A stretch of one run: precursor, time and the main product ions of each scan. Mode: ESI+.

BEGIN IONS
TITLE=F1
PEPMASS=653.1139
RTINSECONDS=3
635.2532 999
609.1469 460
637.4647 254
610.4563 245
604.2321 218
477.1670 190
636.0355 185
567.7381 180
554.9996 148
254.2314 126
486.3192 123
595.9611 121
607.7533 117
396.1086 110
563.1254 106
561.8999 102
573.0649 98
630.5505 96
393.1786 91
508.8985 85
511.6826 79
579.0226 72
594.3681 59
270.0602 45
490.8144 43
199.2083 32
END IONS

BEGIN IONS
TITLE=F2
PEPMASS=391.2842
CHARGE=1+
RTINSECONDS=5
279.0767 999
148.9357 826
113.0545 318
261.0685 230
166.9520 177
71.0966 80
373.2893 30
END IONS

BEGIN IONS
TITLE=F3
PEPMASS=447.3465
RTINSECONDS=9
289.0656 999
141.0352 692
307.2013 459
431.1129 209
99.0974 157
85.0234 123
430.0960 109
428.9498 84
403.0292 57
404.0476 56
362.0349 44
149.0451 34
383.9754 30
287.2754 24
401.0269 22
321.2501 22
438.1398 22
166.9787 20
343.0476 19
370.9180 18
421.0308 18
393.3421 17
358.9923 15
357.1056 14
245.0395 14
389.9431 14
303.2873 13
128.9674 12
END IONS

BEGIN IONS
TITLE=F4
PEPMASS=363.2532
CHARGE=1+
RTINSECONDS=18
247.0844 999
99.1099 266
265.0555 205
344.8984 162
148.9092 139
345.9641 103
246.2797 52
302.8637 51
319.0572 41
300.8937 28
327.0760 25
167.0478 23
263.1701 20
304.7867 19
321.8451 19
320.9232 19
233.1620 17
319.9498 16
247.9539 13
245.0381 11
195.0129 10
347.0791 10
278.0180 10
END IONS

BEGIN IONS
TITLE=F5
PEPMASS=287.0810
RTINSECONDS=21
176.9866 999
269.3148 105
225.0200 60
189.0105 48
259.1605 37
255.0713 35
145.0269 27
243.9302 23
270.0738 22
129.0732 21
187.0504 20
81.0471 20
222.9959 20
199.1852 15
226.2363 15
250.1179 15
271.1007 15
244.9549 14
227.1604 14
241.1126 12
259.8976 12
215.1843 11
180.9621 11
186.1140 11
END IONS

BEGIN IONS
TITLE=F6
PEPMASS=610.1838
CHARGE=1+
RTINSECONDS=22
355.0698 999
221.0840 291
285.0096 281
299.0614 192
149.0448 156
239.0945 139
281.0508 131
400.9843 126
415.0362 86
418.9929 61
344.9776 35
167.0551 32
266.9992 32
489.0540 31
373.0806 21
225.0412 19
141.9135 13
302.2273 13
329.0536 12
268.9930 12
377.7773 12
387.8919 12
534.8763 12
348.7079 11
210.0683 11
407.8933 11
222.1570 10
END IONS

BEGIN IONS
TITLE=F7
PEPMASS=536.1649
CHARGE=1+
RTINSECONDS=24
299.0612 999
281.0506 723
149.0447 564
415.0359 489
344.9762 242
359.0286 179
167.0553 135
221.0839 113
223.0638 108
341.0166 81
239.0946 57
326.9654 47
503.1064 29
225.0430 25
128.9530 23
297.0823 21
355.0682 21
221.2473 16
505.9005 16
454.8010 15
130.8434 15
440.4335 15
152.0231 15
314.3675 15
90.8839 14
202.9485 14
140.0509 14
334.9848 14
END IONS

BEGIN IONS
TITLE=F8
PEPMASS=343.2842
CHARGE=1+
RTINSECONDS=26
231.1400 999
325.0319 523
119.0239 504
243.1190 380
240.2733 372
326.1522 213
269.2503 156
298.9474 103
283.0880 102
299.9851 90
285.2480 85
280.8333 64
259.0434 63
301.1255 51
186.9682 49
307.9895 44
189.2306 43
284.0584 42
200.9250 40
101.0293 37
247.1810 37
289.1406 34
95.0970 34
229.1541 33
265.1584 33
327.2358 32
143.0437 29
221.0695 29
END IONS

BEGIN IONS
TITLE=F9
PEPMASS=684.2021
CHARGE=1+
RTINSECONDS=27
359.0278 999
341.0172 499
149.0447 476
225.0422 417
221.0838 378
285.0088 335
355.0682 266
299.0609 159
400.9834 154
239.0947 153
167.0558 124
281.0497 121
418.9953 78
223.0637 70
324.9842 54
287.9294 47
349.1365 44
446.7045 43
551.3087 41
630.2957 41
283.9115 38
END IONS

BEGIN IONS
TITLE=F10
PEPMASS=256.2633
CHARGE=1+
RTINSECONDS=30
238.1877 999
239.0641 654
197.0952 200
228.1684 157
215.8408 138
210.2416 116
215.1019 93
192.9674 80
164.1434 69
211.2469 66
240.0677 65
226.2719 61
178.0721 53
211.9609 53
157.0567 51
195.2452 50
183.0866 49
196.2148 46
171.0085 41
134.9948 40
174.0627 34
136.9813 34
185.2370 32
156.0209 27
126.9856 27
182.1896 26
139.9742 25
139.0109 23
END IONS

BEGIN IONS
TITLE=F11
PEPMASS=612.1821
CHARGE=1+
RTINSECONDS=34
357.0672 999
355.0701 622
356.0696 366
149.0447 305
221.0838 277
285.0090 270
299.0612 214
287.0068 207
417.0367 173
283.0492 133
402.9861 133
281.0518 123
239.0954 115
286.0075 111
301.0605 110
258.7472 74
549.7645 73
415.0376 69
457.4300 64
320.8904 60
255.8279 58
93.0099 57
571.9418 56
93.9803 49
END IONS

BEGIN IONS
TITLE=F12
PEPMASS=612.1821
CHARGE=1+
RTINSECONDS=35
357.0664 999
355.0298 592
356.0303 389
595.1615 94
579.2290 88
594.0242 83
221.2378 59
568.2609 50
551.8047 49
527.9206 47
373.1922 40
281.1024 39
283.1450 39
372.2314 38
601.8826 38
222.1960 33
371.1514 33
581.0912 30
527.1484 24
267.2068 24
223.0610 22
552.8973 21
514.0995 21
269.0157 21
430.1411 19
582.0943 19
491.2820 17
548.8337 15
END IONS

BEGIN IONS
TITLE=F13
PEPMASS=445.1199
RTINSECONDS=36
429.0359 999
426.9365 180
428.1008 106
385.0566 72
341.0780 56
415.3688 49
410.1170 37
401.9491 36
436.8434 35
402.8652 30
400.9450 29
360.0184 27
328.8857 26
369.6632 21
343.8168 20
333.2650 20
418.7466 16
329.6771 16
372.9722 15
346.9902 15
358.0770 13
284.8152 13
183.1073 13
306.0126 13
409.0508 12
324.0264 12
389.0114 12
307.1842 11
END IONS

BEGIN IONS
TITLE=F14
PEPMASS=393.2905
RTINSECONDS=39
281.1169 999
375.0339 743
149.0751 719
280.1878 557
149.9599 541
333.0061 303
150.9714 270
349.0424 268
167.0134 251
335.0556 241
262.1396 236
71.0259 203
261.1378 187
384.6772 172
114.1103 162
169.0653 156
334.0320 156
310.9890 138
376.1102 138
347.3622 137
361.1108 123
350.0137 103
351.0205 101
271.1039 97
356.9181 95
307.9419 90
329.7458 89
385.4461 84
END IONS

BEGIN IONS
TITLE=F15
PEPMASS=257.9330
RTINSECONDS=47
240.1162 999
241.0941 866
239.1416 318
216.9813 306
212.2126 138
184.2271 131
216.1614 122
183.1056 121
257.9341 106
214.0450 92
214.8662 90
211.1024 61
199.9754 47
188.0781 46
177.1159 43
173.0204 41
230.0983 40
202.0914 39
82.9085 38
242.0408 38
170.9568 27
141.0397 27
222.9969 25
115.1501 24
END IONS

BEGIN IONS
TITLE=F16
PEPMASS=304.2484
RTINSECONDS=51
287.0584 999
243.8136 274
240.9954 180
262.1179 154
218.9237 132
204.0204 102
244.9446 87
113.0263 76
286.1927 76
223.2633 75
202.1474 71
277.0091 71
185.8768 67
289.2559 51
247.1817 49
206.0219 44
267.1318 42
234.1251 39
161.9749 37
164.8974 33
106.1431 31
287.9505 31
184.8230 31
123.0163 29
108.0543 20
END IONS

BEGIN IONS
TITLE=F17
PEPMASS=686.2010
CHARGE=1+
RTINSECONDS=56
431.1163 999
430.0463 488
429.0075 383
667.8906 265
357.1044 190
669.0610 172
343.0360 133
355.0080 127
341.0242 108
342.0378 102
676.9876 95
625.7017 88
600.8815 70
356.1207 69
650.0366 69
447.2193 62
371.0042 62
623.0004 57
505.3824 52
605.1113 50
651.0223 50
221.0425 48
579.3438 44
641.8405 43
280.9687 38
515.2402 33
569.8190 33
637.3746 31
END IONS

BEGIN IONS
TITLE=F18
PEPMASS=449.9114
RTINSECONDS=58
432.9624 999
431.8392 876
364.9793 472
405.8137 332
390.9963 233
291.1826 195
434.0745 192
296.9726 186
314.9878 182
368.3196 177
370.1069 163
375.9991 158
418.7331 153
401.9485 149
388.9369 131
344.7761 130
403.9296 114
390.2908 103
302.0140 99
343.7724 99
299.0907 95
392.4436 92
320.0726 89
292.2021 86
328.7505 77
419.7768 68
290.0976 64
413.3081 60
END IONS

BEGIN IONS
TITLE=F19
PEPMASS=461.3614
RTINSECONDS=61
443.0335 999
400.8657 948
289.1573 836
417.0546 451
141.1188 378
418.0233 358
443.8821 352
155.1357 350
307.2085 318
402.9241 296
399.0111 283
375.9218 274
376.9811 274
303.2006 266
401.9401 226
420.1443 179
424.8367 163
413.9012 158
404.9908 154
431.2247 150
387.8267 145
399.7058 141
403.9109 117
439.0908 105
429.9198 100
379.0908 90
271.1983 83
275.9685 79
END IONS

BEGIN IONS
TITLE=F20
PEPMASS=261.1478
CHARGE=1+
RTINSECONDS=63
243.2650 999
216.9290 496
233.2200 172
201.0784 168
215.2339 150
173.0463 139
219.0706 116
220.0692 98
244.2336 74
225.1521 74
199.2365 71
221.0015 64
170.2113 61
106.9974 44
193.1600 37
123.1208 25
119.0881 18
202.9687 18
END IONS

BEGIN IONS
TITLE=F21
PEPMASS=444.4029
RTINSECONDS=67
425.9919 999
427.1363 941
399.9970 527
383.9257 459
380.7815 378
400.9496 360
386.3522 328
403.0706 308
399.0533 290
122.9791 228
328.3637 226
359.3946 180
385.0125 168
272.2123 157
387.2261 157
375.8592 142
323.0769 136
341.2986 135
382.0628 134
409.3203 133
299.9378 130
418.8674 126
286.0812 115
358.7256 114
408.3415 113
361.9715 111
267.2408 106
402.2415 100
END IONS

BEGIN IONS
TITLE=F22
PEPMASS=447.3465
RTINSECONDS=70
289.1635 999
141.0169 555
307.1726 444
431.1621 251
428.9642 167
99.0475 86
149.0968 68
429.8698 46
402.9581 37
387.0463 33
420.9680 29
421.7918 29
167.0432 28
341.0073 25
362.9227 24
384.8040 19
362.2925 18
374.9706 18
365.8853 17
388.9738 16
399.9951 15
287.7051 14
431.8656 14
383.9149 14
343.0726 12
347.0604 12
289.7870 11
403.9635 11
END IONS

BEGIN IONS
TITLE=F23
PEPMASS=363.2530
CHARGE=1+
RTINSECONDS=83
247.0997 999
265.1598 279
344.9481 194
148.9967 176
346.0342 123
318.9427 47
302.8853 29
245.9569 25
304.9763 23
278.9124 20
320.9263 14
248.2422 14
322.0588 14
167.0941 13
233.1751 12
206.9335 10
152.0338 10
END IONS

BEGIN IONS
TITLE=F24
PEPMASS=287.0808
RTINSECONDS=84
177.0334 999
269.2664 128
222.9421 49
257.1617 39
226.8347 32
225.0929 30
187.0579 27
244.0401 17
228.9696 17
279.1357 16
255.3219 16
175.0296 15
259.1737 14
252.2015 14
198.1443 13
241.1391 13
128.9465 13
203.1629 12
177.7814 12
221.2047 10
243.0612 10
END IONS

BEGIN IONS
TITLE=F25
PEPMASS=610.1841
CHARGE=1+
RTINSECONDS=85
355.0697 999
285.0092 290
221.0842 264
299.0612 192
149.0448 165
239.0946 133
281.0503 127
415.0360 94
400.9845 86
418.9956 57
344.9766 43
266.9990 36
167.0549 33
489.0558 31
239.2363 14
373.0787 13
441.2447 13
270.3085 12
521.7758 12
146.9478 11
165.0179 11
452.8076 11
211.7778 10
END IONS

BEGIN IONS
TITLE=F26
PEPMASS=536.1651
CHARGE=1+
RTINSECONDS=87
299.0612 999
281.0507 664
149.0446 574
415.0363 501
344.9763 237
359.0278 178
167.0554 151
221.0842 117
223.0634 105
341.0160 81
239.0941 57
326.9659 49
225.0421 37
503.1091 34
147.0657 21
128.9534 21
355.0681 19
177.1220 19
380.8109 15
213.0129 14
END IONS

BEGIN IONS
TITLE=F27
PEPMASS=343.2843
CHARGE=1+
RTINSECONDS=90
325.0016 999
231.0686 953
119.0342 442
243.1808 381
326.1259 337
299.0670 181
280.0636 138
101.0471 137
229.8670 101
283.0413 77
261.8683 71
300.0463 65
245.0595 64
302.9883 62
284.9722 60
270.9411 58
167.1295 51
284.0833 47
301.0026 45
258.7571 44
262.9427 44
213.0905 43
269.3322 42
301.9410 39
318.0770 37
255.2199 37
203.0647 35
211.1253 35
END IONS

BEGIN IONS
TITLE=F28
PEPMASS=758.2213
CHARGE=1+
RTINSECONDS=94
503.1592 999
281.0437 716
429.0284 580
741.1641 230
355.1508 170
341.0388 146
739.9299 115
714.7903 100
713.8651 94
726.7542 69
673.7086 61
699.0074 59
698.0159 56
221.2597 54
369.2216 50
727.4167 50
710.7738 45
636.8127 43
695.8057 32
695.0598 32
676.3635 29
651.7457 29
712.3751 28
638.4501 28
445.1977 27
264.9525 27
681.6654 26
531.3346 26
END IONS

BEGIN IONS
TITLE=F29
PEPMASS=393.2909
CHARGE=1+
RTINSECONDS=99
281.2497 999
280.1937 866
375.2281 751
149.0397 712
149.9778 554
113.1471 414
151.0197 348
349.1348 294
333.1167 244
308.8539 204
262.1927 194
295.1695 167
279.1555 162
307.7924 151
347.2280 137
168.0014 134
166.9541 132
155.0350 129
263.1452 127
376.2881 125
365.8658 113
357.0235 113
283.0079 110
349.9261 80
256.9844 71
351.1091 62
330.8900 61
322.1565 61
END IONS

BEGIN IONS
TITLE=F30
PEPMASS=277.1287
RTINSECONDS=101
203.0285 999
259.0649 332
231.0522 219
221.1551 201
260.0618 154
165.0898 102
235.0406 75
175.1914 63
216.9392 61
193.0449 59
204.9214 52
131.1754 49
177.0144 43
156.9955 42
256.9062 39
151.0927 39
241.1197 37
133.1004 35
181.1747 34
219.7950 33
213.0161 32
235.8787 27
218.1490 24
249.1711 23
190.8374 21
186.0704 17
236.9212 17
201.0945 15
END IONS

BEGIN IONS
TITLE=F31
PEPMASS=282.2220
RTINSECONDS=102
282.2211 999
265.2513 26
247.2408 22
149.1321 12
97.1013 11
240.9109 10
217.0297 9
193.2062 9
95.0861 8
101.0900 8
END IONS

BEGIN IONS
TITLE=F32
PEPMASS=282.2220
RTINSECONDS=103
265.3242 999
247.3062 498
264.2039 421
246.1639 96
238.1302 64
219.2404 59
262.1572 57
250.1885 56
121.1510 54
191.0004 47
151.1223 37
224.2568 37
226.1071 36
153.1990 29
240.2018 26
155.9540 23
225.0248 22
165.0126 22
209.2394 20
181.1013 20
135.0652 19
235.2888 19
212.1834 18
208.0741 17
189.1921 17
125.0431 16
192.1678 14
220.1610 13
END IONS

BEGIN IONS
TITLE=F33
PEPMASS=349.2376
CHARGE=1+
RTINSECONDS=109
233.1505 999
247.1085 663
331.1902 475
149.0196 386
332.0756 237
99.0890 191
265.1217 162
251.2729 119
290.0115 97
289.0252 96
304.8907 92
286.9823 79
306.0502 64
273.1048 63
190.9757 59
302.9386 49
271.2622 45
247.8664 45
307.8279 43
260.0787 41
205.0802 41
313.1443 38
263.9441 35
231.1364 31
288.1279 29
275.2681 27
322.1302 27
195.1724 25
END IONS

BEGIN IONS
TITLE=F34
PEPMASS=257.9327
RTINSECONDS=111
240.1122 999
241.1595 973
216.9686 438
239.2699 370
214.0033 265
212.1230 261
223.0965 232
215.0483 140
201.1742 128
101.0954 107
146.0178 105
188.1792 103
237.1885 85
184.8277 84
228.0730 81
127.1179 79
141.1203 73
220.9665 73
159.9666 66
89.0197 65
168.0192 64
199.9807 52
197.9380 44
242.7954 28
103.1326 27
118.0807 26
END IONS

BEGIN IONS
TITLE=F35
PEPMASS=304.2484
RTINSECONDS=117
287.0328 999
285.9807 425
243.9431 416
218.8664 213
202.9789 147
263.8270 132
261.9240 131
241.0323 121
267.9850 116
113.0530 86
259.9101 74
200.9499 66
276.9480 58
164.9334 56
129.0016 56
260.9987 46
192.9696 45
170.8858 45
256.1201 35
222.0132 34
246.7625 33
245.2489 32
138.8526 31
275.2468 26
152.1378 23
142.8935 20
END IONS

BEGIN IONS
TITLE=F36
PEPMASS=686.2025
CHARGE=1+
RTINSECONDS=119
431.0519 999
429.1591 486
430.0801 247
642.0773 188
343.0109 187
668.9564 165
667.9583 155
354.9986 125
357.0834 94
341.0378 84
637.4284 66
355.9916 66
600.9891 59
598.3398 51
625.4255 49
281.0251 42
222.1150 42
669.7080 42
447.1624 41
269.0118 40
642.7321 38
626.9636 36
629.2737 35
341.9242 31
504.8943 31
589.7084 31
601.9545 31
583.8175 30
END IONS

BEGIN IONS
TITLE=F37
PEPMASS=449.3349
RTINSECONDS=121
432.0539 999
431.1577 646
389.2747 419
433.1879 418
386.1092 371
291.1934 352
363.9637 349
405.9189 253
142.1315 224
420.9782 218
309.2175 204
371.2022 200
141.0605 184
440.8039 178
99.1300 161
412.9882 160
390.9406 149
383.9761 147
290.1011 146
347.0419 131
370.2382 130
392.0368 127
418.8312 123
422.8651 123
401.4447 109
414.1519 109
345.1582 105
341.7826 104
END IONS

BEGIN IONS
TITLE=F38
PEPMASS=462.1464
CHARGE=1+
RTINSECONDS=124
445.1172 999
443.9224 117
417.8449 82
418.9756 56
401.9371 53
429.0487 28
403.9543 27
377.8705 27
376.9759 23
399.0033 22
274.1172 21
373.7654 19
342.7895 18
402.9293 16
425.9523 16
370.0277 15
300.7696 11
437.0431 11
245.2767 11
360.7035 10
END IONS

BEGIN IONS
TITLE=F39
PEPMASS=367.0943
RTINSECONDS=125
308.9608 999
340.0674 446
349.2023 226
307.2040 68
175.0860 62
349.9270 41
233.2397 39
309.9793 36
322.9420 34
321.3028 32
360.9402 23
281.7895 23
335.6609 22
247.0413 19
251.2771 16
165.0905 15
207.1343 14
191.2228 14
217.1451 11
280.1843 11
283.0129 10
END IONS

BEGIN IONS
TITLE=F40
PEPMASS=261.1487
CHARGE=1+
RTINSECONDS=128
243.2343 999
216.8679 466
219.9774 383
205.0812 360
244.1233 279
217.8955 260
228.9973 214
200.9560 201
231.0978 150
173.1630 149
179.0815 139
187.0677 138
177.1085 135
219.0543 122
198.8762 103
175.0156 94
141.0410 91
89.0526 82
164.9639 74
203.1469 73
226.1490 69
171.1328 64
223.0174 63
202.0293 57
116.8716 52
242.1329 41
129.0418 34
143.1287 32
END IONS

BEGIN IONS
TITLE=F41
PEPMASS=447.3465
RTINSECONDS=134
289.0909 999
141.0984 564
307.1276 230
431.0831 176
429.0572 108
402.9678 71
387.0606 59
430.0790 57
148.9917 55
362.9619 52
403.8445 38
361.9210 21
388.0091 20
358.9146 19
388.9784 13
290.0352 13
385.2086 13
167.0945 12
331.1998 11
END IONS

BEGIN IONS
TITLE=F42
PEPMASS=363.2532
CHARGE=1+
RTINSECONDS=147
247.0323 999
99.0396 256
265.1496 178
149.0315 175
345.0830 76
346.0249 61
319.0823 41
320.9812 27
303.0861 25
317.0754 22
273.1256 20
282.9439 19
301.2494 15
243.1498 14
280.7787 14
266.0017 12
335.1933 12
250.0037 12
291.1633 12
302.1225 11
195.1194 11
278.8986 11
END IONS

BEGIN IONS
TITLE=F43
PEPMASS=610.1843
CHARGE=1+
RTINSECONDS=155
355.0697 999
285.0093 986
221.0841 542
149.0446 490
299.0612 455
281.0508 299
239.0950 293
400.9846 243
418.9943 183
344.9758 167
266.9979 116
114.0913 112
167.0552 102
415.0361 96
225.0424 82
268.9746 55
326.9664 35
449.1815 31
164.9216 30
442.0240 29
106.8980 29
132.1558 29
105.8938 29
536.7728 27
212.9556 26
395.7567 26
181.8022 25
259.7760 25
END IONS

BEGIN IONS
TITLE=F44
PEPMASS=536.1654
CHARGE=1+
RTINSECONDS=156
299.0613 999
281.0508 764
149.0447 645
415.0362 527
344.9764 243
359.0285 154
167.0551 145
221.0834 141
223.0638 102
341.0171 95
326.9661 54
225.0417 54
239.0954 50
114.0915 42
503.1130 35
330.9239 28
355.0666 23
147.0650 23
483.3438 20
124.9147 19
142.9475 17
144.1865 16
100.0443 15
448.5228 15
382.8445 14
158.8675 13
END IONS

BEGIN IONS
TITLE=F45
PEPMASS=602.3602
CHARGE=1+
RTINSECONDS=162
487.2823 999
584.2322 581
585.3529 443
465.0814 158
267.9490 149
593.5145 133
431.3152 92
545.9504 90
486.5813 74
513.4310 67
557.3727 65
407.2743 65
558.5218 61
567.2802 60
453.4252 51
539.1094 47
566.3297 46
509.8909 44
544.4319 39
442.4682 35
488.4219 33
433.4585 30
336.1310 30
219.0902 30
527.3068 29
253.1051 28
432.2382 28
330.3507 27
END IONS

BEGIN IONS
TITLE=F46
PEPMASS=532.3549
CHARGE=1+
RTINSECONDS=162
375.1714 999
431.2336 822
487.2961 308
532.3530 50
319.1085 46
END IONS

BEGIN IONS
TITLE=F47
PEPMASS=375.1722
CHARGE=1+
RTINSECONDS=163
319.1091 999
375.1718 569
263.0466 473
END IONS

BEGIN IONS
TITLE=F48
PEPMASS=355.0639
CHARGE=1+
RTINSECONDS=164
337.2085 999
336.0842 874
260.9828 760
311.0687 696
267.2580 652
351.1999 384
171.0602 369
261.9996 307
233.2043 305
319.1674 282
157.1777 235
309.1681 203
243.1624 194
273.1732 186
217.2054 160
103.0417 143
193.0558 140
349.0399 95
END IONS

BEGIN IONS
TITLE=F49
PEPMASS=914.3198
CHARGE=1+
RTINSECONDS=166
896.2180 999
897.3541 636
466.2307 270
449.2634 239
879.2947 158
803.7164 141
708.1786 109
888.2637 102
635.3745 101
893.7362 95
774.4657 95
869.8903 94
893.0801 93
729.8837 93
798.5721 90
882.6639 88
883.4763 87
903.3552 86
877.5773 85
789.3262 81
868.3325 79
841.5474 77
770.5854 76
825.5374 74
385.1959 74
541.3794 73
725.7850 71
688.0442 69
END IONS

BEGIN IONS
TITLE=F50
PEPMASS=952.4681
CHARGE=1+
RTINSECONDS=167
934.6632 999
908.3588 767
912.1251 657
916.5671 548
348.1003 390
920.3422 339
645.8941 300
935.5690 269
933.6802 265
894.4655 264
818.3540 240
449.2926 239
890.6926 239
504.2660 226
465.2282 224
764.2773 176
546.3881 169
696.2998 168
790.1692 161
843.0465 159
521.1910 154
944.0887 149
709.3304 148
899.6343 147
423.2010 146
620.3860 143
945.0773 142
755.3658 140
END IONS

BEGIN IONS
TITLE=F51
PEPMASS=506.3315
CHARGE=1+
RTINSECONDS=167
377.1776 999
376.1751 602
320.1107 189
321.1146 179
433.2404 144
108.0447 81
432.2257 81
375.1712 72
393.0753 63
319.1091 59
337.0116 50
114.0917 43
263.0400 36
389.1370 34
483.9272 30
258.7811 30
339.6836 30
479.1864 29
208.8740 27
186.1971 26
177.1001 25
END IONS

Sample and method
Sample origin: Homo sapiens
MS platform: LTQ Orbitrap Velos
Study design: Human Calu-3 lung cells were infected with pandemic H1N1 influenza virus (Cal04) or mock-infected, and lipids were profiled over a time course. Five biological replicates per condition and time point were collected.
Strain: Calu-3
Method: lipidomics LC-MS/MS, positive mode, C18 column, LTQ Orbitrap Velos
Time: 12 h
Extract: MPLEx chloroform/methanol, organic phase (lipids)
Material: cultured lung cells, lipid extract
Treatment: mock infection
Study: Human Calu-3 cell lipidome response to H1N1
